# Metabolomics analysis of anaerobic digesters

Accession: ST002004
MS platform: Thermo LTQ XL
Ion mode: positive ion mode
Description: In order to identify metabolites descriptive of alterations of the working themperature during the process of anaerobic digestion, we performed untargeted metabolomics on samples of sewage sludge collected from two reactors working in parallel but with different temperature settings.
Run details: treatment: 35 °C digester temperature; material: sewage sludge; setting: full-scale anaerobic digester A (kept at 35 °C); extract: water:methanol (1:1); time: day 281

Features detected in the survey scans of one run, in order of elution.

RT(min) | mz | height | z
7.39 | 165.109 | 3.4e4 | -
7.39 | 164.106 | 1.8e4 | -
7.39 | 202.180 | 8.3e3 | -
7.40 | 359.222 | 1.8e4 | -
7.40 | 274.237 | 1.2e4 | -
7.40 | 668.406 | 9.3e3 | -
7.42 | 171.149 | 6.5e4 | -
7.42 | 679.490 | 1.8e4 | -
7.42 | 361.731 | 1.6e4 | -
7.42 | 268.103 | 1.1e4 | -
7.42 | 325.072 | 1.1e4 | -
7.42 | 66.149 | 9.7e3 | -
7.42 | 194.604 | 8.5e3 | -
7.43 | 289.256 | 2.3e4 | -
7.43 | 698.485 | 1.8e4 | 2
7.43 | 720.467 | 1.4e4 | -
7.43 | 704.502 | 1.2e4 | -
7.43 | 199.180 | 1.1e4 | -
7.43 | 407.206 | 7.4e3 | -
7.45 | 738.569 | 5.5e4 | 1
7.45 | 399.358 | 1.4e4 | -
7.45 | 197.164 | 1.4e4 | -
7.45 | 124.086 | 1.2e4 | -
7.46 | 753.435 | 3.8e4 | 1
7.46 | 361.229 | 3.0e4 | -
7.46 | 95.060 | 1.0e4 | -
7.48 | 60.044 | 3.9e5 | -
7.48 | 281.116 | 8.2e3 | -
7.48 | 391.284 | 7.5e3 | -
7.49 | 114.091 | 1.5e4 | -
7.49 | 358.270 | 1.0e4 | -
7.52 | 503.377 | 1.1e4 | -
7.52 | 158.012 | 9.1e3 | -
7.53 | 611.355 | 1.3e4 | -
7.55 | 88.075 | 5.3e4 | -
7.55 | 696.438 | 2.3e4 | -
7.55 | 360.738 | 1.5e4 | -
7.56 | 358.368 | 1.1e4 | -
7.58 | 155.154 | 2.8e4 | -
7.59 | 64.015 | 2.2e5 | -
7.59 | 717.367 | 1.2e4 | -
7.59 | 289.097 | 8.9e3 | -
7.61 | 122.096 | 1.6e4 | -
7.62 | 207.159 | 7.9e3 | -
7.64 | 164.106 | 3.2e4 | -
7.64 | 192.141 | 2.1e4 | -
7.64 | 378.321 | 1.6e4 | -
7.64 | 262.201 | 1.3e4 | -
7.64 | 82.052 | 7.9e3 | -
7.65 | 144.080 | 2.7e4 | -
7.65 | 114.091 | 1.7e4 | -
7.65 | 288.117 | 9.8e3 | -
7.65 | 524.306 | 7.5e3 | -
7.67 | 161.107 | 3.8e4 | -
7.67 | 246.243 | 9.2e3 | -
7.68 | 60.044 | 3.7e5 | -
7.68 | 370.179 | 1.7e4 | -
7.68 | 328.321 | 9.2e3 | -
7.70 | 79.989 | 3.9e5 | -
7.70 | 246.206 | 1.3e5 | -
7.70 | 268.097 | 2.4e4 | -
7.70 | 419.276 | 1.5e4 | -
7.70 | 95.024 | 9.6e3 | -
7.70 | 97.076 | 8.6e3 | -
7.70 | 411.321 | 7.5e3 | -
7.71 | 59.059 | 1.8e4 | -
7.73 | 122.096 | 1.0e4 | -
7.73 | 370.735 | 8.3e3 | -
7.73 | 394.352 | 8.0e3 | -
7.73 | 145.097 | 7.7e3 | -
7.74 | 379.249 | 2.8e4 | 2
7.74 | 111.091 | 1.4e4 | -
7.74 | 740.464 | 1.2e4 | -
7.74 | 679.490 | 8.2e3 | -
7.76 | 79.989 | 3.7e5 | -
7.76 | 325.073 | 1.4e4 | -
7.76 | 344.254 | 1.3e4 | -
7.76 | 81.044 | 9.7e3 | -
7.77 | 247.209 | 1.6e4 | -
7.79 | 79.989 | 4.0e5 | -
7.79 | 81.988 | 1.9e4 | -
7.80 | 165.109 | 8.3e4 | -
7.80 | 146.093 | 1.7e4 | -
7.80 | 761.394 | 8.5e3 | -
7.82 | 389.714 | 1.4e4 | -
7.82 | 611.355 | 1.1e4 | -
7.82 | 105.042 | 1.1e4 | -
7.82 | 260.222 | 8.2e3 | -
7.82 | 114.892 | 8.0e3 | -
7.85 | 232.190 | 9.5e3 | -
7.85 | 326.067 | 8.3e3 | -
7.86 | 118.086 | 5.3e4 | -
7.86 | 166.113 | 8.9e3 | -
7.88 | 356.352 | 1.0e4 | -
7.91 | 60.044 | 3.9e5 | 1
7.91 | 64.015 | 2.2e5 | -
7.91 | 199.180 | 8.9e3 | -
7.91 | 246.189 | 8.8e3 | -
7.92 | 178.122 | 1.8e4 | -
7.92 | 81.988 | 1.5e4 | -
